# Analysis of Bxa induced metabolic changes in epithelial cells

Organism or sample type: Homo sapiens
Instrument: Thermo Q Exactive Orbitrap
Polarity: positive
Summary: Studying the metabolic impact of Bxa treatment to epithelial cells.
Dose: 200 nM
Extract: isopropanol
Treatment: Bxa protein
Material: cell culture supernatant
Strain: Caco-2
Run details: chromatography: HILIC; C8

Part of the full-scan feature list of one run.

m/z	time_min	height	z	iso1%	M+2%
356.093	5.70	2.8e4	-	-	-
314.086	5.70	3.9e4	1	15	-
485.356	5.70	1.8e4	2	47	-
408.112	5.71	1.7e4	-	-	-
332.331	5.71	8.3e4	1	25	-
420.348	5.72	2.6e4	-	-	-
344.353	5.72	2.2e4	-	-	-
272.295	5.72	1.3e5	-	-	-
288.280	5.73	3.6e4	-	-	-
316.310	5.73	2.6e4	-	-	-
192.052	5.73	2.1e4	-	-	-
289.080	5.73	2.1e4	-	-	-
267.098	5.73	2.0e4	-	-	-
256.300	5.74	1.8e4	-	-	-
334.311	5.75	4.2e4	1	22	-
590.313	5.75	1.7e4	-	-	-
174.014	5.75	8.8e4	-	-	-
266.173	5.75	2.7e4	-	-	-
393.320	5.75	1.9e4	-	-	-
182.985	5.76	1.5e5	-	-	-
271.001	5.76	8.3e4	-	-	-
260.973	5.76	8.1e4	-	-	-
89.507	5.76	7.5e4	-	-	-
571.430	5.76	5.3e4	2	55	-
304.300	5.76	4.6e4	1	24	-
262.970	5.76	2.7e4	-	-	-
494.812	5.76	2.2e4	-	-	-
366.049	5.76	2.0e4	-	-	-
288.299	5.77	5.7e4	-	-	-
313.012	5.77	3.6e4	-	-	-
302.124	5.77	2.2e4	1	21	-
322.140	5.78	1.7e4	-	-	-
366.267	5.78	5.1e4	-	-	-
354.243	5.78	5.0e4	1	24	-
344.122	5.78	3.3e4	1	18	-
138.091	5.78	2.6e4	-	-	-
404.172	5.78	1.8e4	-	-	-
374.327	5.79	3.3e4	-	-	-
394.299	5.79	2.2e4	-	-	-
174.014	5.81	9.7e4	-	-	-
84.044	5.81	9.2e4	-	-	-
245.267	5.81	4.1e4	-	-	-
288.280	5.82	7.3e4	1	21	-
316.310	5.82	3.6e4	1	20	-
196.170	5.82	1.6e5	-	-	-
334.994	5.82	3.4e4	-	-	-
557.414	5.83	2.3e4	2	58	-
368.425	5.83	1.6e5	1	25	3
203.053	5.83	5.7e4	-	-	-
130.159	5.84	1.2e5	-	-	-
172.956	5.84	8.6e4	-	-	-
84.044	5.84	7.9e4	1	4	-
515.210	5.84	2.9e4	1	23	-
131.930	5.84	2.6e4	-	-	-
280.091	5.84	8.8e4	-	-	-
260.165	5.84	2.7e4	-	-	-
196.170	5.85	1.7e5	-	-	-
375.918	5.85	2.3e4	-	-	-
174.014	5.86	1.0e5	-	-	-
280.191	5.86	8.3e4	-	-	-
426.082	5.86	1.9e4	-	-	-
388.255	5.87	8.1e4	1	18	-
288.280	5.87	8.5e4	-	-	-
288.298	5.87	7.5e4	-	-	-
124.087	5.88	1.2e5	-	-	-
481.176	5.88	2.5e4	-	-	-
278.175	5.88	2.5e4	-	-	-
196.170	5.88	1.7e5	-	-	-
269.021	5.88	5.6e4	-	-	-
340.394	5.88	2.8e4	1	25	-
72.072	5.88	2.5e4	-	-	-
271.019	5.88	2.2e4	-	-	-
130.159	5.89	1.6e5	-	-	-
236.165	5.89	1.4e5	1	13	-
593.443	5.89	4.6e4	2	60	-
360.348	5.90	3.4e4	-	-	-
316.310	5.90	2.9e4	-	-	-
540.317	5.90	7.8e4	1	28	-
258.279	5.90	7.3e4	1	16	-
360.196	5.90	6.0e4	1	25	-
72.073	5.90	2.0e4	-	-	-
174.014	5.91	1.3e5	1	6	-
303.057	5.91	1.0e5	-	-	-
375.099	5.91	8.7e4	-	-	-
397.081	5.91	2.9e4	-	-	-
476.063	5.91	2.9e4	1	22	-
196.170	5.91	1.8e5	-	-	-
325.039	5.91	1.0e5	1	13	-
388.158	5.91	2.3e4	1	25	-
246.095	5.92	4.8e4	-	-	-
458.883	5.92	2.8e4	-	-	-
456.885	5.92	2.8e4	-	-	-
170.092	5.93	5.5e4	-	-	-
304.285	5.93	5.4e4	-	-	-
312.363	5.93	2.4e4	1	28	-
288.305	5.93	1.9e4	-	-	-
326.212	5.94	1.0e5	1	23	-
170.081	5.94	7.1e4	1	8	-
74.096	5.94	5.6e4	-	-	-
182.985	5.95	1.4e5	-	-	-
